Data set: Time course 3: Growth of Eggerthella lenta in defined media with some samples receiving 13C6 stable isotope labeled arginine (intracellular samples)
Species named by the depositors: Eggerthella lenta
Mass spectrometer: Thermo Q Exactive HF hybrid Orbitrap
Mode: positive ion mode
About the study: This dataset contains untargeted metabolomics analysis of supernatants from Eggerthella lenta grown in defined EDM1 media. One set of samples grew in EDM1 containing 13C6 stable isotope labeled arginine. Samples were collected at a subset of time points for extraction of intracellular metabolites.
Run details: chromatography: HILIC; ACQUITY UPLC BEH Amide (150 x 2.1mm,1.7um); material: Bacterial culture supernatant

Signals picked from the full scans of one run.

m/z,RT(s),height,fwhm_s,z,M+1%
77.0390,230,5.9e5,12,-,-
214.0673,230,1.9e5,6,-,-
223.0543,231,5.0e4,25,-,-
197.1685,231,1.0e5,10,-,-
196.1560,231,9.6e4,9,-,-
188.1287,231,5.9e4,16,-,-
99.0137,231,5.7e4,11,-,-
241.2281,231,4.7e4,38,-,-
74.1013,231,4.6e4,4,-,-
74.1081,232,7.0e4,31,-,-
197.1681,232,1.1e5,11,-,-
331.9158,232,7.9e4,20,-,-
184.9894,233,7.5e4,9,-,-
214.0520,233,7.4e4,21,-,-
214.2048,233,4.9e4,17,-,-
198.1740,233,8.5e4,5,-,-
206.0668,233,4.5e4,26,-,-
214.0297,235,2.3e5,3,-,-
214.0638,235,1.3e5,10,-,-
214.1089,235,3.0e5,15,-,-
154.0864,235,1.0e5,10,-,-
215.1052,235,9.9e4,14,-,-
196.2204,235,8.1e4,18,-,-
196.1869,235,7.1e4,14,-,-
88.1122,236,4.6e5,12,1,8
182.9759,236,1.6e5,21,-,-
74.0853,236,5.4e4,7,-,-
72.0809,236,7.7e5,26,-,-
198.1769,236,2.9e5,19,-,-
196.1615,236,2.3e5,12,-,-
182.9776,236,1.5e5,15,-,-
214.0603,236,9.0e4,14,-,-
196.1210,236,6.2e4,3,-,-
77.9989,236,5.0e4,10,-,-
494.8121,236,4.7e4,24,-,-
214.1120,237,2.1e5,12,-,-
183.9852,238,1.1e5,12,-,-
232.1137,238,5.1e4,6,-,-
99.0137,238,5.1e4,6,-,-
281.9735,238,1.0e5,10,-,-
202.1435,238,4.7e4,14,-,-
126.1280,238,4.6e4,14,-,-
462.1465,238,4.5e4,10,-,-
196.1802,239,2.1e5,48,-,-
196.1542,239,9.4e4,12,-,-
214.0430,239,4.9e4,7,-,-
144.1021,241,4.8e5,283,-,-
214.1467,241,3.2e5,15,-,-
198.1769,241,3.0e5,6,-,-
197.1683,241,1.0e5,3,-,-
213.9752,241,4.7e4,3,3,61
78.0422,241,4.7e4,6,-,-
111.0203,242,1.7e5,45,-,-
196.1836,242,1.2e5,7,-,-
182.9981,242,8.1e4,18,-,-
182.9687,242,5.4e4,12,-,-
394.3527,242,4.7e4,13,-,-
115.9642,242,8.0e4,23,-,-
96.9611,243,1.1e5,27,-,-
213.2125,244,1.3e5,4,-,-
214.1330,244,6.0e4,16,-,-
231.1029,244,5.3e4,11,-,-
75.0999,246,7.8e5,10,-,-
142.0864,246,6.9e5,212,-,-
196.1592,246,2.2e5,43,-,-
214.1502,246,1.8e5,9,-,-
159.1211,246,1.8e5,185,-,-
183.9852,246,1.2e5,2,-,-
214.0605,246,1.0e5,5,-,-
196.1560,246,1.0e5,8,-,-
197.1683,246,8.9e4,8,-,-
196.1188,246,7.4e4,24,-,-
196.1514,246,6.8e4,26,-,-
214.0539,246,7.7e4,9,-,-
99.9688,248,5.2e4,2,-,-
114.1279,249,2.8e5,14,-,-
213.2070,249,8.4e4,6,-,-
198.1952,249,8.4e4,7,-,-
121.0398,249,7.5e4,49,-,-
214.2035,249,5.2e4,4,-,-
438.3792,249,5.0e4,23,-,-
214.0313,249,2.9e5,18,1,14
182.9760,249,1.6e5,10,-,-
210.1850,249,4.7e4,17,-,-
196.1615,250,2.2e5,14,-,-
141.9526,250,1.7e5,29,-,-
214.1191,250,8.3e4,5,-,-
140.9667,250,5.3e4,13,-,-
214.0400,250,5.2e4,5,-,-
239.1757,251,4.4e5,8,-,-
117.0660,251,1.2e5,7,-,-
148.0800,251,8.2e4,6,-,-
227.2197,251,4.6e4,4,-,-
215.1048,252,1.0e5,8,-,-
129.0659,252,5.6e4,6,-,-
151.0966,252,4.8e4,50,-,-
242.0227,253,2.9e5,6,-,-
216.9060,253,1.2e5,8,-,-
214.9776,253,8.5e4,8,-,-
226.0125,253,8.5e4,13,-,-
